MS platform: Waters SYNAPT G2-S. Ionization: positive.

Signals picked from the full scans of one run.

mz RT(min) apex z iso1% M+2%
191.069 9.38 4.9e2 - - -
252.119 9.38 4.7e2 - - -
666.576 9.38 4.7e2 - - -
466.224 9.38 4.6e2 - - -
239.087 9.38 4.5e2 - - -
356.111 9.38 4.3e2 - - -
391.148 9.38 4.3e2 - - -
691.585 9.38 4.1e2 - - -
273.074 9.38 3.7e2 - - -
307.123 9.38 3.1e2 - - -
197.078 9.39 5.5e2 - - -
166.084 9.39 5.2e2 - - -
243.130 9.39 5.1e2 - - -
701.303 9.39 4.7e2 - - -
297.138 9.39 4.6e2 - - -
200.089 9.39 4.6e2 - - -
688.184 9.39 4.5e2 - - -
251.037 9.39 4.4e2 - - -
294.140 9.39 4.3e2 - - -
162.089 9.39 4.1e2 - - -
181.083 9.39 4.1e2 - - -
296.291 9.39 3.9e2 - - -
351.150 9.39 3.7e2 - - -
360.142 9.39 3.5e2 - - -
198.110 9.39 3.4e2 - - -
247.095 9.39 3.1e2 - - -
205.050 9.39 3.0e2 - - -
136.060 9.39 3.0e2 - - -
172.040 9.41 5.0e2 - - -
401.210 9.41 4.9e2 - - -
792.658 9.41 4.9e2 1 73 -
276.101 9.41 4.8e2 - - -
361.140 9.41 4.6e2 - - -
630.267 9.41 4.4e2 - - -
452.198 9.41 4.1e2 - - -
738.611 9.41 3.9e2 - - -
170.079 9.41 3.6e2 - - -
681.566 9.41 3.1e2 - - -
309.142 9.41 3.1e2 - - -
429.312 9.41 2.9e2 - - -
474.180 9.44 5.3e2 - - -
479.207 9.44 4.9e2 - - -
212.839 9.44 4.8e2 - - -
389.112 9.44 4.4e2 - - -
306.055 9.44 3.9e2 - - -
843.378 9.44 3.5e2 - - -
485.199 9.44 3.4e2 - - -
196.866 9.44 3.3e2 - - -
385.124 9.44 3.2e2 - - -
471.110 9.44 3.1e2 - - -
317.101 9.44 3.0e2 - - -
413.260 9.46 4.6e2 - - -
643.265 9.46 4.4e2 - - -
416.107 9.46 4.2e2 - - -
352.104 9.46 4.0e2 - - -
263.049 9.47 5.0e2 - - -
378.189 9.47 4.8e2 - - -
361.066 9.47 3.9e2 - - -
448.128 9.49 5.3e2 - - -
603.270 9.49 4.1e2 - - -
424.198 9.49 3.3e2 - - -
361.117 9.51 5.3e2 - - -
359.236 9.51 4.6e2 - - -
423.158 9.52 3.7e2 - - -
418.238 9.52 3.0e2 - - -
319.077 9.52 3.0e2 - - -
354.279 9.54 5.1e2 - - -
286.307 9.54 3.4e2 - - -
332.050 9.54 3.4e2 - - -
844.382 9.54 3.1e2 - - -
482.398 9.54 3.0e2 - - -
306.302 9.56 4.4e2 - - -
265.023 9.56 4.1e2 - - -
311.164 9.56 4.0e2 - - -
362.116 9.56 3.2e2 - - -
237.070 9.58 5.0e2 - - -
577.244 9.58 4.2e2 - - -
371.123 9.59 5.4e2 - - -
600.456 9.59 4.4e2 - - -
163.073 9.59 3.2e2 - - -
225.091 9.59 3.2e2 - - -
464.222 9.59 3.2e2 - - -
404.095 9.61 5.1e2 - - -
300.211 9.61 4.9e2 - - -
772.342 9.61 4.4e2 - - -
351.084 9.61 3.5e2 - - -
225.141 9.61 3.4e2 - - -
346.199 9.61 3.1e2 - - -
299.105 9.61 3.0e2 - - -
306.044 9.63 4.9e2 - - -
389.107 9.63 3.7e2 - - -
348.065 9.63 3.2e2 - - -
253.044 9.63 3.0e2 - - -
276.104 9.64 5.0e2 - - -
186.072 9.64 4.9e2 - - -
199.105 9.64 3.5e2 - - -
374.337 9.64 3.3e2 - - -
741.298 9.64 3.2e2 - - -
556.433 9.66 5.9e2 - - -
506.206 9.66 5.2e2 - - -
701.311 9.66 5.0e2 - - -
559.233 9.66 4.9e2 - - -
222.070 9.66 4.6e2 - - -
347.130 9.66 4.6e2 - - -
455.141 9.66 4.0e2 - - -
350.194 9.66 3.8e2 - - -
526.423 9.66 3.7e2 - - -
816.379 9.66 3.4e2 - - -
364.139 9.66 3.2e2 - - -
363.368 9.66 2.9e2 - - -
648.288 9.66 2.8e2 - - -
429.083 9.68 4.5e2 - - -
387.127 9.68 4.2e2 - - -
489.311 9.68 2.8e2 - - -
454.158 9.71 5.9e2 - - -
613.172 9.71 5.0e2 - - -
532.235 9.71 4.9e2 - - -
550.244 9.71 4.0e2 - - -
416.132 9.71 3.6e2 - - -
335.336 9.72 4.5e2 - - -
401.211 9.72 4.4e2 - - -
644.484 9.72 3.4e2 - - -
378.188 9.74 2.9e2 - - -
800.233 9.78 3.2e2 - - -
366.402 9.78 2.8e2 - - -
401.132 9.79 5.6e2 - - -
305.112 9.79 5.0e2 - - -
429.233 9.79 3.5e2 - - -
502.490 9.79 3.0e2 - - -
247.162 9.79 2.8e2 - - -
349.324 9.79 2.8e2 - - -
429.311 9.81 3.8e2 - - -
263.096 9.81 3.5e2 - - -
407.329 9.81 3.2e2 - - -
332.056 9.84 4.8e2 - - -
836.236 9.84 4.4e2 - - -
588.197 9.84 4.2e2 - - -
328.352 9.86 3.3e2 - - -
331.095 9.86 3.3e2 - - -
296.128 9.86 3.1e2 - - -
294.138 9.86 3.0e2 - - -
546.391 9.86 2.8e2 - - -
599.225 9.88 4.5e2 - - -
180.061 9.88 4.3e2 - - -
361.112 9.88 4.0e2 - - -
599.230 9.90 3.4e2 - - -
277.100 9.90 3.3e2 - - -
686.234 9.90 3.3e2 - - -
310.198 9.90 3.3e2 - - -
252.121 9.90 2.9e2 - - -
341.012 9.91 4.2e2 - - -
180.101 9.91 4.1e2 - - -
415.076 9.91 3.7e2 - - -
317.079 9.91 3.0e2 - - -
320.111 9.91 2.8e2 - - -
550.620 9.93 5.1e2 - - -
303.103 9.93 4.9e2 - - -
169.047 9.93 4.5e2 - - -
269.300 9.93 4.4e2 - - -
365.105 9.93 4.0e2 - - -
346.199 9.93 3.2e2 - - -
334.067 9.93 3.0e2 - - -
253.043 9.93 3.0e2 - - -
361.068 9.93 2.9e2 - - -
670.261 9.95 3.8e2 - - -
468.381 9.95 3.6e2 - - -
659.236 9.95 3.3e2 - - -
422.192 9.95 3.0e2 - - -
516.531 9.98 4.9e2 - - -
251.096 9.98 4.1e2 - - -
295.167 9.98 3.6e2 - - -
745.341 9.98 3.6e2 - - -
357.092 9.99 4.9e2 - - -
237.070 9.99 4.0e2 - - -
375.209 9.99 3.0e2 - - -
291.066 9.99 2.9e2 - - -
332.055 10.01 5.2e2 - - -
471.112 10.01 3.6e2 - - -
347.308 10.01 3.1e2 - - -
160.899 10.01 2.9e2 - - -
402.404 10.03 4.6e2 - - -
186.072 10.03 4.1e2 - - -
580.286 10.03 3.8e2 - - -
345.112 10.03 3.2e2 - - -
303.099 10.04 3.6e2 - - -
674.302 10.04 3.5e2 1 62 -
273.074 10.04 3.3e2 - - -
435.173 10.06 3.3e2 - - -
331.094 10.08 4.4e2 - - -
843.380 10.08 4.1e2 - - -
397.135 10.08 2.9e2 - - -
800.236 10.08 2.9e2 - - -
401.118 10.10 4.3e2 - - -
792.662 10.10 3.6e2 - - -
206.080 10.10 3.3e2 - - -
116.069 10.10 3.1e2 - - -
361.124 10.11 5.1e2 - - -
371.113 10.11 5.0e2 - - -
772.346 10.11 3.6e2 - - -
455.156 10.11 3.1e2 - - -
363.366 10.11 3.1e2 - - -
688.194 10.13 5.4e2 - - -
309.039 10.13 4.5e2 - - -
429.234 10.13 2.9e2 - - -
614.170 10.13 2.8e2 - - -
222.071 10.15 4.7e2 - - -
404.088 10.15 4.5e2 - - -
778.644 10.15 3.1e2 2 81 -
349.326 10.15 2.8e2 - - -
401.212 10.17 4.0e2 - - -
706.316 10.17 3.7e2 - - -
283.085 10.18 5.2e2 - - -
772.338 10.18 5.1e2 - - -
559.236 10.18 4.0e2 - - -
308.182 10.18 3.9e2 - - -
311.168 10.18 3.8e2 - - -
424.194 10.18 3.5e2 - - -
351.151 10.18 3.0e2 - - -
351.085 10.18 2.8e2 - - -
333.057 10.20 4.3e2 - - -
599.223 10.20 4.1e2 - - -
452.200 10.20 3.1e2 - - -
299.105 10.20 2.9e2 - - -
432.100 10.20 2.9e2 - - -
317.102 10.20 2.8e2 - - -
556.436 10.22 3.7e2 - - -
325.145 10.22 3.1e2 - - -
400.076 10.22 3.0e2 - - -
313.153 10.25 4.5e2 - - -
359.235 10.25 4.2e2 - - -
349.132 10.25 4.0e2 - - -
630.266 10.25 3.6e2 - - -
332.060 10.25 3.2e2 - - -
433.088 10.25 3.0e2 - - -
745.350 10.26 3.5e2 - - -
301.066 10.26 3.3e2 - - -
648.282 10.26 3.0e2 - - -
319.055 10.26 2.9e2 - - -
210.109 10.26 2.9e2 - - -
512.407 10.28 5.9e2 - - -
228.100 10.28 3.4e2 - - -
757.268 10.28 3.4e2 - - -
303.101 10.30 4.0e2 - - -
362.119 10.30 3.7e2 - - -
402.129 10.30 3.3e2 - - -
230.046 10.30 3.2e2 - - -
557.217 10.30 3.1e2 - - -
347.069 10.30 2.9e2 - - -
416.143 10.30 2.9e2 - - -
389.111 10.31 5.2e2 - - -
413.259 10.31 4.2e2 - - -
221.087 10.31 3.7e2 - - -
365.105 10.31 3.6e2 - - -
551.625 10.31 3.2e2 - - -
537.158 10.33 4.7e2 - - -
269.299 10.33 4.6e2 - - -
799.236 10.33 3.6e2 - - -
399.102 10.33 3.0e2 - - -
416.107 10.35 5.5e2 - - -
630.272 10.35 4.6e2 - - -
468.383 10.35 4.2e2 - - -
305.064 10.35 4.2e2 - - -
349.323 10.35 3.9e2 - - -
455.139 10.35 3.8e2 - - -
251.036 10.35 3.3e2 - - -
407.182 10.35 3.2e2 - - -
643.263 10.35 3.2e2 - - -
372.102 10.35 3.1e2 - - -
395.189 10.35 2.9e2 - - -
236.087 10.37 4.8e2 - - -
306.052 10.37 4.1e2 - - -
670.263 10.37 3.6e2 - - -
152.105 10.37 3.3e2 - - -
686.238 10.37 3.2e2 - - -
317.081 10.37 3.0e2 - - -
429.083 10.37 3.0e2 - - -
361.084 10.37 3.0e2 - - -
233.044 10.37 3.0e2 - - -
376.351 10.38 5.5e2 - - -
212.235 10.38 4.6e2 - - -
319.126 10.38 4.4e2 - - -
147.009 10.38 4.1e2 - - -
837.224 10.38 3.9e2 - - -
843.381 10.38 3.9e2 - - -
490.153 10.38 3.7e2 - - -
429.234 10.38 3.7e2 - - -
313.067 10.38 3.5e2 - - -
471.108 10.38 3.5e2 - - -
166.084 10.38 3.2e2 - - -
409.176 10.38 3.1e2 - - -
357.092 10.38 3.0e2 - - -
416.129 10.38 2.9e2 - - -
488.197 10.40 5.7e2 - - -
276.105 10.40 5.3e2 - - -
351.109 10.40 4.9e2 - - -
572.226 10.40 4.8e2 - - -
275.088 10.40 4.1e2 - - -
532.234 10.40 3.9e2 - - -
332.304 10.40 3.3e2 - - -
763.205 10.42 5.2e2 - - -
388.077 10.42 3.9e2 - - -
328.352 10.42 3.6e2 - - -
528.506 10.42 3.1e2 - - -
334.065 10.42 2.9e2 - - -
322.164 10.43 4.2e2 - - -
307.039 10.43 3.4e2 - - -
506.212 10.43 3.3e2 - - -
545.217 10.43 3.3e2 - - -
231.027 10.43 2.9e2 - - -
765.630 10.45 4.7e2 - - -
291.068 10.45 4.3e2 - - -
190.141 10.45 3.8e2 - - -
424.194 10.45 3.1e2 - - -
351.153 10.45 3.0e2 - - -
422.187 10.47 5.5e2 - - -
506.270 10.47 5.3e2 - - -
277.067 10.47 4.9e2 - - -
681.564 10.47 4.2e2 - - -
391.147 10.47 3.8e2 - - -
250.104 10.47 3.7e2 - - -
556.235 10.47 3.4e2 - - -
390.161 10.47 3.2e2 - - -
816.377 10.47 3.2e2 - - -
290.100 10.47 3.1e2 - - -
332.053 10.49 5.1e2 - - -
348.081 10.49 5.1e2 - - -
471.129 10.49 4.2e2 - - -
588.199 10.49 3.9e2 - - -
475.124 10.49 3.7e2 - - -
415.076 10.49 3.6e2 - - -
570.449 10.49 3.3e2 - - -
364.137 10.51 5.1e2 - - -
333.057 10.53 4.5e2 - - -
388.121 10.53 3.9e2 - - -
196.875 10.53 3.4e2 - - -
792.662 10.55 4.7e2 - - -
580.289 10.55 4.7e2 - - -
772.345 10.55 3.5e2 - - -
332.058 10.57 5.4e2 - - -
276.101 10.57 4.6e2 - - -
169.047 10.57 4.1e2 - - -
471.113 10.57 3.2e2 - - -
317.082 10.57 3.1e2 - - -
432.101 10.58 3.8e2 - - -
506.208 10.58 3.5e2 - - -
455.157 10.58 3.0e2 - - -
118.085 10.60 5.2e2 - - -
319.077 10.60 3.3e2 - - -
363.153 10.60 2.9e2 - - -
674.308 10.62 5.1e2 - - -
361.085 10.62 4.7e2 - - -
399.099 10.62 3.9e2 - - -
407.329 10.62 3.9e2 - - -
792.658 10.62 3.8e2 - - -
472.158 10.62 3.3e2 - - -
230.137 10.62 3.2e2 - - -
312.082 10.62 2.9e2 - - -
384.102 10.62 2.9e2 - - -
643.264 10.62 2.9e2 - - -
212.234 10.63 6.0e2 - - -
365.105 10.63 4.1e2 - - -
486.111 10.63 3.4e2 - - -
778.644 10.63 3.4e2 - - -
444.171 10.63 3.2e2 - - -
362.116 10.63 2.9e2 - - -
490.152 10.63 2.9e2 - - -
309.143 10.63 2.9e2 - - -
291.083 10.65 5.5e2 - - -
695.618 10.65 4.7e2 - - -
316.075 10.65 4.3e2 - - -
237.070 10.65 3.6e2 - - -
343.290 10.65 3.4e2 - - -
260.091 10.65 3.1e2 - - -
470.133 10.67 5.2e2 - - -
263.097 10.67 4.6e2 - - -
357.093 10.67 3.7e2 - - -
345.110 10.69 3.5e2 - - -
502.194 10.69 3.3e2 - - -
163.073 10.70 4.5e2 - - -
389.106 10.70 3.9e2 - - -
361.136 10.70 3.8e2 - - -
603.265 10.70 2.9e2 - - -
258.076 10.72 5.0e2 - - -
329.098 10.72 3.9e2 - - -
305.111 10.74 4.8e2 - - -
196.875 10.74 3.3e2 - - -
420.234 10.75 5.2e2 - - -
588.198 10.75 4.2e2 - - -
301.068 10.75 3.2e2 - - -
347.068 10.78 4.1e2 - - -
172.040 10.78 3.7e2 - - -
291.065 10.78 3.3e2 - - -
378.092 10.78 3.1e2 - - -
349.133 10.80 5.8e2 - - -
741.298 10.80 3.4e2 - - -
347.130 10.80 3.3e2 - - -
296.290 10.82 5.4e2 - - -
361.116 10.82 4.7e2 - - -
295.171 10.82 4.5e2 - - -
686.234 10.82 3.5e2 - - -
